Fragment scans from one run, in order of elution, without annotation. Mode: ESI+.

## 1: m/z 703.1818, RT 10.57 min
strong (>30%): 87.042 117.090 215.149 247.829 267.178 305.874 365.135 389.246 438.287 447.295 467.306 496.330 505.331 563.375 621.417 679.457 699.493 699.972

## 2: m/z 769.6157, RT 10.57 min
strong (>30%): 769.616
medium (5-30%): 766.664 767.604
weak (<5%): 105.069 117.090 193.097 283.258 284.266 291.916 365.135 406.236 706.591 744.828 765.634 766.151 766.504 766.598 767.474

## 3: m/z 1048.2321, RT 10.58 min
strong (>30%): 1048.236
medium (5-30%): 1045.247 1045.758 1046.256 1046.710
weak (<5%): 87.042 117.090 175.133 177.121 505.343 621.414 679.461 737.513 853.576 1044.226 1044.729 1046.171 1046.562

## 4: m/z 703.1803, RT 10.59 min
strong (>30%): 99.080 117.089 273.185 305.870 325.220 365.135 389.245 409.268 447.297 467.309 525.358 621.421 679.469 699.474
medium (5-30%): 215.147 267.179 496.328 563.376

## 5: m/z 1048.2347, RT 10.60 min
strong (>30%): 1048.233
medium (5-30%): 1045.251 1045.758 1046.253 1046.714
weak (<5%): 563.371 621.422 679.461 737.500 795.541 853.592 854.586 911.628 969.676 1024.213 1044.227 1044.726 1045.635

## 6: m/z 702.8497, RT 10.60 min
strong (>30%): 81.030 87.042 99.079 117.090 175.133 305.876 344.903 365.137 389.251 409.266 438.291 447.293 467.314 496.329 505.334 563.378 621.417 679.460

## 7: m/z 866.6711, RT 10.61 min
strong (>30%): 866.675
medium (5-30%): 862.267 862.605
weak (<5%): 87.046 101.061 203.136 287.195 708.643 802.901 853.574 861.945 863.295 863.583 863.691 863.857 864.118 864.593 864.667

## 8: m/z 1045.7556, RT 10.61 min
strong (>30%): 1045.758
medium (5-30%): 87.043 99.078 447.297 505.336 563.388 621.413 679.468 737.503 795.552 796.555 853.591 911.624 969.658 1023.712 1042.770 1043.285 1044.215

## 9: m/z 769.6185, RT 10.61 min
strong (>30%): 769.623
weak (<5%): 101.072 244.162 283.265 284.266 419.280 447.295 487.298 663.675 765.639 766.487 766.604 766.652 766.995 767.147 767.443 767.543 767.773

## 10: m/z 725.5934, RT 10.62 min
strong (>30%): 685.436 686.441 706.159 725.590
medium (5-30%): 117.095 258.164 687.458 705.475 706.488 706.821 707.157 723.170 723.514 723.602
weak (<5%): 705.800 707.964 718.504 722.197

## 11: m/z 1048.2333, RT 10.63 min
strong (>30%): 1048.231
medium (5-30%): 1045.250 1045.757 1046.260 1046.710
weak (<5%): 87.043 447.297 505.338 563.376 621.414 679.458 737.500 738.499 795.550 853.584 969.679 1044.234 1044.716

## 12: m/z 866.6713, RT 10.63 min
strong (>30%): 866.673
weak (<5%): 87.043 101.100 345.172 431.251 686.616 817.569 850.107 861.915 862.269 862.603 862.925 863.277 863.567 863.737 864.585 865.050 865.105

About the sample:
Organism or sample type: Homo sapiens
Mass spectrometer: maXis
Material: feces
Dataset: Danone fermentation study
Keywords: fecal, fermentation, fermented foods
